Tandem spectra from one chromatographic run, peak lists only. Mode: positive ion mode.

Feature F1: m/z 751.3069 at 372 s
97.1056;0.032,101.0727;0.045,121.1048;0.042,131.0852;0.029,131.1148;0.028,133.0842;0.029,
136.0769;0.122,146.9822;0.028,161.1248;0.029,184.0719;0.094,187.1447;0.054,249.1531;0.030,
250.1302;0.037,270.2278;0.029,335.3039;0.034,337.0607;0.032,337.1037;0.872,337.2284;0.039,
338.1071;0.180,339.1051;0.079,340.7826;0.030,361.2730;0.130,361.3121;0.038,387.2884;0.057,
388.3047;0.029,389.3044;0.061,390.2755;0.080,435.0562;0.033,435.1433;0.028,437.1928;1.000,
438.1949;0.262,439.1965;0.046,466.2674;0.032,494.2192;0.036,613.5491;0.041,627.3319;0.029

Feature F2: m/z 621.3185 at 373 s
96.0409;0.687,137.1346;0.535,149.1446;0.616,151.1420;0.606,155.0131;0.788,171.1197;0.657,
187.0532;0.556,191.1728;0.545,201.1167;0.525,205.0458;0.495,251.1656;0.495,260.1220;0.515,
262.0685;0.545,263.2283;0.646,277.1518;0.737,285.0357;0.565,290.2503;0.505,303.1390;0.596,
325.1066;0.515,362.2723;0.677,363.2928;1.000,382.2866;0.505,394.0161;0.545,406.2152;0.495,
438.2013;0.959,441.2292;0.646,461.1562;0.505,472.7283;0.737,480.2788;0.667,498.7061;0.495,
514.3121;0.535,521.1315;0.495,567.2061;0.505,573.1490;0.515,584.3058;0.515,621.3119;0.576

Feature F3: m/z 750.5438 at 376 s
120.0772;0.157,136.0753;0.875,137.0769;0.258,156.0744;0.172,164.0054;0.230,167.0874;0.155,
184.0726;1.000,185.1341;0.220,186.1329;0.177,187.1541;0.265,200.1090;0.215,223.1486;0.172,
249.1605;0.627,275.1752;0.193,277.1544;0.390,283.1196;0.275,284.1294;0.262,322.7421;0.208,
335.1762;0.165,335.2588;0.182,336.1530;0.238,337.1061;0.527,337.2327;0.160,361.2737;0.450,
388.2946;0.203,390.2790;0.160,392.7155;0.195,422.2379;0.162,437.1935;0.390,438.1906;0.270,
440.2760;0.162,476.1930;0.175,502.3091;0.170,519.8306;0.162,600.8073;0.177,606.5660;0.188

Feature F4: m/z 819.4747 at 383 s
98.9874;0.072,104.1077;0.047,124.9981;0.048,168.0627;0.040,174.1314;0.048,183.9697;0.040,
184.0728;1.000,184.1064;0.045,185.0770;0.089,187.0807;0.043,229.1634;0.039,250.2469;0.040,
258.0969;0.035,292.1071;0.038,299.1620;0.040,321.1414;0.046,330.1626;0.048,333.1203;0.038,
343.1874;0.042,364.1504;0.043,399.2505;0.035,419.1747;0.038,419.2713;0.057,420.3069;0.035,
420.3925;0.040,421.2307;0.801,421.3142;0.043,422.2360;0.172,437.2002;0.081,438.1979;0.064,
441.8710;0.035,454.1740;0.037,480.3318;0.040,568.3249;0.039,629.5555;0.037,817.5386;0.042

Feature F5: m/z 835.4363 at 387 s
104.1064;0.059,125.0012;0.026,175.1321;0.029,184.0729;0.348,185.0751;0.060,200.1399;0.032,
213.1605;0.030,242.1528;0.027,303.1740;0.027,313.2737;0.030,321.1461;0.045,322.1352;0.036,
419.1789;0.031,421.2315;1.000,422.2366;0.206,423.2346;0.071,423.3075;0.025,435.2309;0.029,
436.2165;0.043,437.1937;0.089,438.2133;0.052,439.2213;0.034,453.1678;0.030,473.1482;0.028,
499.2055;0.028,507.3427;0.028,521.3363;0.027,542.3179;0.048,544.3475;0.043,576.2712;0.028,
577.5178;0.028,577.5537;0.030,643.2001;0.026,679.2031;0.029,696.1868;0.025,718.0389;0.031

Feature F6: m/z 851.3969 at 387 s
104.1085;0.119,106.0529;0.076,133.0866;0.081,155.0083;0.090,159.0938;0.100,221.1309;0.074,
227.0975;0.095,249.1599;0.085,277.1540;0.074,366.1445;0.081,375.2420;0.092,383.0881;0.087,
401.2309;0.092,405.2027;0.084,421.2263;0.089,422.2395;0.095,435.2087;0.121,436.2184;0.074,
437.1938;1.000,438.1554;0.081,438.1977;0.490,438.2616;0.095,453.1752;0.126,455.0087;0.081,
455.3060;0.089,471.2734;0.077,474.9054;0.090,483.2507;0.093,489.1770;0.089,520.3383;0.150,
525.2607;0.093,542.3186;0.143,544.0460;0.076,544.3535;0.095,568.3412;0.093,582.2805;0.076

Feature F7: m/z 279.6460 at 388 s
86.8643;0.175,104.1082;0.234,112.9918;0.514,113.9936;0.146,123.0774;0.141,125.0025;0.196,
125.0968;0.141,130.9989;0.149,133.0646;0.354,135.0454;0.170,139.0315;0.179,147.1222;0.163,
148.0374;0.160,149.0209;1.000,154.9440;0.144,155.1544;0.149,158.0425;0.149,172.9634;0.144,
181.0273;0.285,184.0739;0.594,185.0795;0.160,186.1086;0.139,197.0172;0.146,198.9611;0.292,
210.9642;0.373,217.9822;0.151,226.0126;0.146,230.9996;0.189,235.1696;0.205,239.0233;0.156,
240.0275;0.217,242.0632;0.153,243.1314;0.172,250.1274;0.167,265.1480;0.160,270.0420;0.184

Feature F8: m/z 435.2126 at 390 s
95.1063;0.115,104.1057;0.137,107.0891;0.160,110.0739;0.151,115.0753;0.747,116.0786;0.124,
127.0049;0.137,141.0875;0.266,146.9804;0.814,149.0234;0.117,162.0205;0.124,185.1009;0.160,
198.9576;0.124,211.0528;0.131,212.0503;0.151,221.0523;0.364,226.2504;0.146,228.9886;0.117,
230.9995;0.117,264.2713;0.140,266.0893;0.175,266.2831;0.357,280.1470;0.135,284.2928;0.191,
285.2389;0.191,294.2685;0.122,311.2046;0.133,312.2329;0.151,321.1396;1.000,321.2023;0.126,
334.9111;0.122,337.1266;0.217,364.2682;0.140,376.2128;0.131,396.4587;0.160,433.2919;0.124

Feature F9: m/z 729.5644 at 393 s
109.1054;0.062,125.0011;0.060,147.1120;0.054,165.1682;0.055,171.1198;0.052,175.1478;0.054,
176.1542;0.056,184.0714;1.000,185.0909;0.055,191.1784;0.052,265.1121;0.058,268.1471;0.056,
295.1181;0.064,305.2888;0.063,307.2953;0.070,335.1439;0.054,337.2718;0.650,338.2770;0.115,
339.2918;0.443,340.2926;0.167,361.2736;0.112,362.2764;0.172,367.3320;0.075,392.2909;0.145,
393.2914;0.082,395.2800;0.054,404.2466;0.056,415.7300;0.055,421.2336;0.179,421.2842;0.060,
436.1642;0.063,549.3397;0.055,572.1741;0.058,587.5348;0.116,588.5375;0.056,589.5604;0.062

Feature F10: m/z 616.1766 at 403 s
126.0568;0.084,133.0613;0.112,133.0926;0.094,138.0564;0.110,138.1467;0.102,144.0591;0.118,
147.0931;0.089,165.0838;0.097,171.0833;0.120,184.0726;0.087,187.0832;0.102,189.1662;0.102,
216.1485;0.143,217.1022;0.082,218.1111;0.080,226.1188;0.117,234.1248;0.092,256.1394;0.080,
264.2690;0.235,266.2786;0.089,286.8813;0.080,294.1320;0.112,318.1442;0.099,321.0868;0.089,
349.2641;0.080,353.3029;0.102,377.2049;0.192,395.2325;0.085,421.2244;0.087,457.2032;0.105,
473.2126;0.087,479.2034;0.087,599.4918;0.087,614.1848;0.108,614.4436;0.084,616.1735;1.000

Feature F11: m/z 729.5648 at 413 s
95.0902;0.041,109.1033;0.041,110.1051;0.041,121.1009;0.052,125.0144;0.043,155.0133;0.038,
175.1451;0.053,184.0716;1.000,185.0795;0.040,209.1883;0.038,263.2413;0.040,265.2521;0.048,
293.3040;0.042,307.2988;0.065,308.2961;0.061,313.2804;0.038,337.2717;0.564,338.2773;0.182,
339.2851;0.456,340.2912;0.176,341.3132;0.039,361.2742;0.081,362.2786;0.081,363.2755;0.071,
364.2604;0.044,365.1371;0.047,365.3063;0.038,366.2720;0.055,392.2900;0.105,393.2962;0.084,
421.2334;0.081,422.2357;0.039,448.3373;0.042,466.3224;0.055,587.5297;0.048,589.5574;0.055

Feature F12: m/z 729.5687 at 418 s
95.0877;0.045,104.1074;0.036,107.0865;0.062,109.1037;0.043,125.1356;0.049,175.1510;0.036,
184.0715;1.000,185.0760;0.059,221.1409;0.037,247.2369;0.051,263.2349;0.057,287.2655;0.037,
307.3016;0.076,310.3041;0.053,333.1432;0.036,335.2496;0.046,337.2711;0.476,338.2787;0.239,
339.2877;0.380,340.2962;0.232,341.2953;0.045,361.2728;0.057,362.2718;0.104,363.2769;0.101,
365.3076;0.057,367.3131;0.068,390.2776;0.074,392.2899;0.125,393.2997;0.053,420.1844;0.035,
421.2418;0.063,585.5155;0.040,587.5457;0.100,589.5486;0.053,592.5584;0.039,727.4597;0.077

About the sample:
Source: Homo sapiens
Mass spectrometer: maXis
Run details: material: cystic fibrosis sputum; treatment: uncultured sputum; clinical group: cystic fibrosis
Data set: WinCF pH Experiment Dec 2015
Repository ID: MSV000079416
